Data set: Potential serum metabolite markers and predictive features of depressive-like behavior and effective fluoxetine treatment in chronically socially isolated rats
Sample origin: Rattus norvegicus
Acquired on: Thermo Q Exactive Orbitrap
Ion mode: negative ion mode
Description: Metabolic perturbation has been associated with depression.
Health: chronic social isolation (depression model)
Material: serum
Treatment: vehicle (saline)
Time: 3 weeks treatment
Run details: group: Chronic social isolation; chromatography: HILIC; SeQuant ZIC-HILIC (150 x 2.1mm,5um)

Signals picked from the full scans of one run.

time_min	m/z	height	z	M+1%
10.47	221.0125	1.1e5	-	-
10.47	229.9373	9.9e4	-	-
10.47	84.9517	9.4e4	-	-
10.47	83.0255	7.4e4	-	-
10.47	208.9350	5.7e4	-	-
10.47	135.9721	4.0e4	-	-
10.47	157.9322	3.2e4	-	-
10.47	275.9575	2.5e4	-	-
10.47	154.9484	2.5e4	-	-
10.47	211.1092	2.5e4	-	-
10.47	229.1194	2.1e4	-	-
10.47	175.9427	2.0e4	-	-
10.47	129.9375	1.8e4	-	-
10.47	110.0261	1.7e4	-	-
10.47	267.9526	1.7e4	-	-
10.47	149.0253	1.3e4	-	-
10.47	123.0100	1.0e4	-	-
10.53	289.9733	4.6e5	-	-
10.53	82.9545	3.1e5	-	-
10.53	86.0001	2.8e5	-	-
10.53	171.9478	2.8e5	-	-
10.53	188.9503	2.3e5	-	-
10.53	173.9633	2.2e5	-	-
10.53	101.9347	1.5e5	-	-
10.53	155.9530	1.5e5	-	-
10.53	146.9671	1.2e5	-	-
10.53	278.1242	1.1e5	1	11
10.53	117.9300	8.1e4	-	-
10.53	96.0099	7.0e4	-	-
10.53	233.9300	6.6e4	-	-
10.53	128.9298	4.8e4	-	-
10.53	192.9891	4.5e4	-	-
10.53	114.9353	4.2e4	-	-
10.53	245.9473	4.1e4	-	-
10.53	162.9834	3.5e4	-	-
10.53	96.9611	3.4e4	-	-
10.53	141.0204	3.4e4	-	-
10.53	210.9321	2.6e4	-	-
10.53	148.9921	2.4e4	-	-
10.53	110.0009	1.6e4	-	-
10.58	111.0213	1.3e5	-	-
10.58	157.0126	1.0e5	-	-
10.58	303.0831	9.3e4	-	-
10.58	203.0179	4.6e4	-	-
10.58	235.9263	3.7e4	-	-
10.58	138.0319	3.1e4	-	-
10.58	174.0027	2.9e4	-	-
10.58	129.9768	2.1e4	-	-
10.64	125.0368	2.7e5	-	-
10.64	95.9769	1.1e5	-	-
10.64	192.9293	3.8e4	-	-
10.69	245.1143	3.7e5	-	-
10.69	217.1196	4.5e4	-	-
10.75	543.9466	2.9e5	-	-
10.75	459.9854	2.7e5	-	-
10.75	627.9094	2.3e5	-	-
10.75	128.9216	1.2e5	-	-
10.75	218.9915	4.9e4	-	-
10.75	372.8121	4.2e4	-	-
10.75	450.8294	3.5e4	-	-
10.75	358.8509	2.8e4	-	-
10.75	172.0989	2.6e4	-	-
10.75	122.0009	2.5e4	-	-
10.75	89.0073	2.0e4	-	-
10.75	442.8127	1.8e4	-	-
10.75	194.0828	1.6e4	-	-
10.80	636.7248	4.1e5	-	-
10.80	468.8008	4.0e5	-	-
10.80	709.8721	3.6e5	-	-
10.80	759.6703	3.5e5	-	-
10.80	384.8393	3.5e5	-	-
10.80	884.6121	3.3e5	-	-
10.80	720.6863	3.2e5	-	-
10.80	118.9320	2.6e5	-	-
10.80	804.6480	2.4e5	-	-
10.80	300.8778	2.1e5	-	-
10.80	886.6105	1.9e5	-	-
10.80	340.9084	1.8e5	-	-
10.80	424.8698	1.7e5	-	-
10.80	508.8311	1.3e5	-	-
10.80	364.8695	1.3e5	-	-
10.80	256.9472	1.2e5	-	-
10.80	277.0861	1.1e5	-	-
10.80	448.8308	9.8e4	-	-
10.80	532.7921	8.9e4	-	-
10.80	142.9764	8.5e4	-	-
10.80	592.7926	8.3e4	-	-
10.80	286.8530	6.9e4	-	-
10.80	132.9631	6.5e4	-	-
10.80	616.7540	6.4e4	-	-
10.80	454.7761	6.1e4	-	-
10.80	676.7551	6.0e4	-	-
10.80	370.8149	5.9e4	-	-
10.80	120.9291	5.8e4	-	-
10.80	784.6760	5.2e4	-	-
10.80	426.8686	4.8e4	-	-
10.80	700.7161	4.2e4	-	-
10.80	540.7352	4.0e4	-	-
10.80	594.7910	3.5e4	-	-
10.80	618.7531	2.9e4	-	-
10.80	288.8505	2.8e4	-	-
10.80	309.0227	2.8e4	-	-
10.80	366.8675	2.7e4	-	-
10.80	534.7906	2.6e4	-	-
10.80	282.9066	2.2e4	-	-
10.80	77.0156	1.6e4	-	-
10.86	280.9082	1.0e5	-	-
10.86	170.9711	6.6e4	-	-
10.86	196.9475	6.5e4	-	-
10.86	145.9508	5.1e4	-	-
10.86	187.0731	4.6e4	-	-
10.86	84.9696	4.3e4	-	-
10.86	76.0123	1.9e4	-	-
10.86	134.0007	1.9e4	-	-
10.91	115.0526	1.8e5	-	-
10.91	89.0357	4.0e4	-	-
10.97	132.0677	1.2e5	-	-
10.97	697.8123	9.2e4	-	-
10.97	192.9293	3.0e4	-	-
11.02	71.0139	2.9e5	-	-
11.02	157.0127	1.7e5	-	-
11.02	190.9292	1.3e5	-	-
11.02	290.0878	4.4e4	-	-
11.02	174.9568	2.3e4	-	-
11.02	273.1455	2.1e4	-	-
11.02	111.0213	2.0e4	-	-
11.02	140.0365	1.7e4	-	-
11.02	109.0420	1.2e4	-	-
11.07	269.0876	4.4e5	-	-
11.07	186.0891	2.0e5	-	-
11.07	132.8691	8.8e4	-	-
11.07	146.9397	5.9e4	-	-
11.07	134.8663	5.6e4	-	-
11.07	157.8730	2.4e4	-	-
11.13	243.9680	2.6e5	-	-
11.13	221.0127	1.4e5	-	-
11.13	145.0629	3.8e4	-	-
11.13	229.9526	3.7e4	-	-
11.13	166.0155	1.7e4	-	-
11.18	207.9692	2.9e5	-	-
11.18	106.9821	2.3e5	-	-
11.18	159.0784	9.2e4	-	-
11.18	66.0097	8.2e4	-	-
11.18	99.9267	6.6e4	-	-
11.18	96.0100	6.1e4	-	-
11.18	173.9633	5.5e4	-	-
11.18	155.9530	2.5e4	-	-
11.18	181.0725	2.5e4	-	-
11.18	82.0303	1.9e4	-	-
11.24	147.0310	3.1e5	-	-
11.24	160.0625	3.0e5	-	-
11.24	117.0207	2.6e5	-	-
11.24	274.9737	2.2e5	-	-
11.24	304.0705	1.3e5	-	-
11.24	187.9426	1.2e5	-	-
11.24	171.9479	9.3e4	-	-
11.24	232.9317	8.0e4	-	-
11.24	98.9500	7.4e4	-	-
11.24	148.9921	6.1e4	-	-
11.24	229.9374	5.1e4	-	-
11.24	89.0355	4.6e4	-	-
11.24	115.0050	4.5e4	-	-
11.24	135.9720	4.1e4	-	-
11.24	100.9470	3.7e4	-	-
11.24	112.0417	3.5e4	-	-
11.24	138.0208	3.2e4	-	-
11.24	390.8704	3.0e4	-	-
11.24	175.0255	2.7e4	-	-
11.24	187.0980	2.4e4	-	-
11.24	186.9348	2.2e4	-	-
11.24	88.0046	2.0e4	-	-
11.24	89.0385	1.9e4	-	-
11.24	89.0095	1.6e4	-	-
11.29	129.0570	4.6e5	-	-
11.29	258.9787	4.2e5	-	-
11.29	105.0205	3.0e5	-	-
11.29	128.9342	2.4e5	-	-
11.29	145.0517	1.0e5	-	-
11.29	293.1755	9.5e4	-	-
11.29	83.0255	8.4e4	-	-
11.29	230.9970	7.3e4	-	-
11.29	144.0313	5.6e4	-	-
11.29	133.0518	5.3e4	-	-
11.29	140.9873	4.4e4	-	-
11.29	131.0475	4.2e4	-	-
11.29	191.0568	4.0e4	-	-
11.29	203.9373	4.0e4	-	-
11.29	82.9545	4.0e4	-	-
11.29	208.9854	3.9e4	-	-
11.29	116.0366	3.9e4	-	-
11.29	130.9312	3.8e4	-	-
11.29	142.0519	3.1e4	-	-
11.29	190.0187	2.9e4	-	-
11.29	163.0622	2.8e4	-	-
11.29	362.8756	1.8e4	-	-
11.29	276.1098	1.7e4	-	-
11.29	224.0500	1.4e4	-	-
11.34	61.9883	3.4e5	-	-
11.34	269.0877	1.3e5	-	-
11.34	89.0480	6.6e4	-	-
11.40	112.0530	2.2e5	-	-
11.45	113.0186	3.1e5	-	-
11.45	180.9634	1.1e5	-	-
11.45	68.9950	1.0e5	-	-
11.51	224.9996	4.6e5	-	-
11.51	799.8671	4.0e5	-	-
11.51	806.8753	3.4e5	-	-
11.51	496.9488	3.4e5	-	-
11.51	88.0988	3.3e5	-	-
11.51	84.9912	3.3e5	-	-
11.51	712.8930	3.2e5	-	-
11.51	127.0025	3.1e5	-	-
11.51	262.9759	2.8e5	-	-
11.51	564.9364	2.6e5	-	-
11.51	894.8401	2.6e5	-	-
11.51	65.4342	2.1e5	-	-
11.51	79.2387	1.9e5	-	-
11.51	766.3761	1.9e5	-	-
11.51	595.9052	1.8e5	-	-
11.51	867.8558	1.7e5	-	-
11.51	780.8802	1.6e5	-	-
11.51	555.4053	1.6e5	2	36
11.51	732.3818	1.5e5	-	-
11.51	69.2124	1.5e5	-	-
11.51	62.2412	1.5e5	-	-
11.51	84.3214	1.4e5	-	-
11.51	442.8937	1.4e5	-	-
11.51	306.9189	1.3e5	-	-
11.51	96.2363	1.3e5	-	-
11.51	100.9346	1.3e5	-	-
11.51	154.9973	1.2e5	-	-
11.51	104.9550	1.2e5	-	-
11.51	130.2306	1.1e5	-	-
11.51	194.9892	1.1e5	-	-
11.51	147.2275	9.3e4	-	-
11.51	80.5428	8.5e4	-	-
11.51	753.8524	8.4e4	-	-
11.51	171.0283	7.9e4	-	-
11.51	164.2243	6.8e4	-	-
11.51	69.2113	6.1e4	-	-
11.51	685.8662	6.0e4	-	-
11.51	73.1012	3.9e4	-	-
11.56	292.9866	4.5e5	-	-
11.56	629.8994	4.5e5	-	-
11.56	428.9611	3.5e5	-	-
11.56	102.9579	3.0e5	-	-
11.56	112.9805	2.9e5	-	-
11.56	113.0195	2.8e5	-	-
11.56	384.9555	2.7e5	-	-
11.56	833.8607	2.6e5	-	-
11.56	632.9239	2.4e5	-	-
11.56	678.8985	2.3e5	-	-
11.56	112.9559	2.3e5	-	-
11.56	112.9794	1.8e5	-	-
11.56	746.8864	1.6e5	-	-
11.56	874.8631	1.5e5	-	-
11.56	698.3890	1.3e5	-	-
11.56	800.3686	1.3e5	-	-
11.56	248.9778	1.2e5	-	-
11.56	510.8802	1.0e5	-	-
11.56	374.9064	9.5e4	-	-
11.56	95.6535	7.9e4	-	-
11.56	144.0465	6.9e4	-	-
11.56	144.0676	6.8e4	-	-
11.56	317.0993	6.5e4	-	-
11.56	170.9452	4.5e4	-	-
11.62	112.9737	1.8e5	-	-
11.62	113.0019	1.1e5	-	-
11.62	238.9319	9.9e4	-	-
11.62	112.9620	8.8e4	-	-
11.67	610.9106	1.5e5	-	-
11.72	112.9551	3.5e5	-	-
11.72	102.0571	2.7e5	-	-
11.72	74.0248	1.7e5	-	-
11.72	68.9954	1.0e5	-	-
11.78	195.0392	3.4e5	-	-
11.78	130.0885	1.3e5	-	-
11.83	700.9116	1.5e5	-	-
11.83	578.8687	8.4e4	-	-
11.83	209.0672	7.7e4	-	-
11.89	91.9745	1.5e5	-	-
11.89	851.4573	1.4e5	-	-
11.89	394.8906	7.8e4	-	-
11.89	400.9090	4.6e4	-	-
11.89	108.0079	4.1e4	-	-
11.89	326.9033	3.7e4	-	-
11.89	219.0150	3.3e4	-	-
11.94	189.0888	3.0e5	-	-
11.94	125.0191	2.6e5	-	-
11.94	461.0374	9.2e4	-	-
11.94	205.0359	3.4e4	-	-
12.00	325.0628	2.3e5	-	-
12.00	214.0471	1.7e5	-	-
12.00	393.0502	1.2e5	-	-
12.00	125.0368	1.1e5	-	-
12.00	109.0420	8.7e4	-	-
12.00	116.0366	4.6e4	-	-
12.00	271.0070	4.5e4	-	-
12.00	98.0257	4.5e4	-	-
12.00	140.0366	3.8e4	-	-
12.00	93.0101	3.7e4	-	-
12.00	141.0204	2.5e4	-	-
12.05	71.0139	2.2e5	1	4
12.05	387.1144	1.7e5	-	-
12.05	61.9882	1.5e5	-	-
12.05	74.0248	1.1e5	-	-
12.05	138.0317	3.8e4	-	-
12.05	86.0253	2.2e4	-	-
12.10	118.0523	3.1e5	1	4
12.10	201.0387	2.2e5	-	-
12.10	261.0224	5.4e4	-	-
12.10	378.2412	1.6e4	-	-
12.16	193.0359	3.0e5	1	5
12.16	86.0001	2.3e5	-	-
12.16	272.0862	1.4e5	-	-
12.16	307.9975	1.0e5	-	-
12.16	267.0209	6.8e4	-	-
12.16	89.0137	4.2e4	-	-
12.16	243.0597	3.8e4	-	-
12.16	335.0079	3.2e4	-	-
12.16	230.9969	2.5e4	-	-
12.16	76.0123	1.8e4	-	-
12.16	94.0054	1.5e4	-	-
12.16	130.9588	1.2e4	-	-
12.21	284.0985	4.0e5	-	-
12.21	240.0104	3.5e5	-	-
12.21	114.0209	3.0e5	1	7
12.21	176.0305	2.3e5	-	-
12.21	256.0916	1.7e5	-	-
12.21	72.0092	1.4e5	-	-
12.21	315.1288	9.0e4	-	-
12.21	161.9949	8.4e4	-	-
12.21	77.0287	8.2e4	-	-
12.21	262.0544	8.2e4	-	-
12.21	203.9604	7.8e4	-	-
12.21	96.0100	6.1e4	-	-
12.21	136.0343	5.2e4	-	-
12.21	171.0783	5.0e4	-	-
12.21	135.9721	3.8e4	-	-
12.21	201.0887	3.3e4	-	-
12.21	111.0213	3.1e4	-	-
12.21	187.0732	2.4e4	-	-
12.21	89.0073	2.2e4	-	-
12.21	334.1770	1.8e4	-	-
12.21	123.0627	1.6e4	-	-
12.21	163.0621	1.3e4	-	-
12.27	189.0136	3.1e5	-	-
12.27	148.0626	2.3e5	-	-
12.27	89.0029	7.8e4	-	-
12.27	89.0340	6.5e4	-	-
12.27	250.0932	3.9e4	-	-
12.27	134.0008	1.8e4	-	-
12.27	128.0729	1.6e4	-	-
12.27	121.0421	1.1e4	-	-
12.27	77.0151	1.1e4	-	-
12.27	68.0142	1.1e4	-	-
12.27	114.0291	9.8e3	-	-
12.32	247.0935	2.9e5	-	-
12.32	61.9882	2.3e5	-	-
12.32	126.9371	2.3e5	-	-
12.32	88.0411	8.5e4	-	-
12.32	222.0000	8.2e4	-	-
12.32	275.0882	7.4e4	-	-
12.32	269.0755	5.1e4	-	-
12.32	219.0989	3.9e4	-	-
12.32	115.0049	3.2e4	-	-
12.32	111.0101	2.0e4	-	-
12.32	136.0394	2.0e4	-	-
12.32	176.0208	1.9e4	-	-
12.32	122.0009	1.8e4	-	-
12.32	112.0417	1.4e4	-	-
12.32	118.0172	1.4e4	-	-
12.32	165.0315	1.2e4	-	-
12.32	110.0010	1.1e4	-	-
12.38	200.0183	1.2e5	-	-
12.38	173.0687	1.1e5	-	-
12.38	316.9477	5.8e4	-	-
12.38	138.0320	4.0e4	-	-
12.38	203.0178	3.3e4	-	-
12.38	205.0287	2.8e4	-	-
12.38	452.9223	2.4e4	-	-
12.38	172.0624	9.1e3	-	-
12.43	129.9769	1.1e5	-	-
12.43	394.8901	1.4e4	-	-
12.48	132.8690	3.9e5	-	-
12.48	134.8663	2.7e5	-	-
12.48	162.0781	1.5e5	-	-
12.48	128.9609	1.5e5	-	-
12.48	66.0097	7.8e4	-	-
12.48	308.0985	5.0e4	-	-
12.48	178.8812	3.3e4	-	-
12.48	540.3304	2.4e4	-	-
12.48	88.0046	1.8e4	-	-
12.48	230.0648	1.6e4	-	-
12.48	428.9604	1.4e4	-	-
12.48	306.9190	1.1e4	-	-
12.54	201.0387	4.0e5	1	7
12.54	174.0027	3.9e5	-	-
12.54	227.1042	2.1e5	1	11
12.54	269.0876	2.0e5	1	11
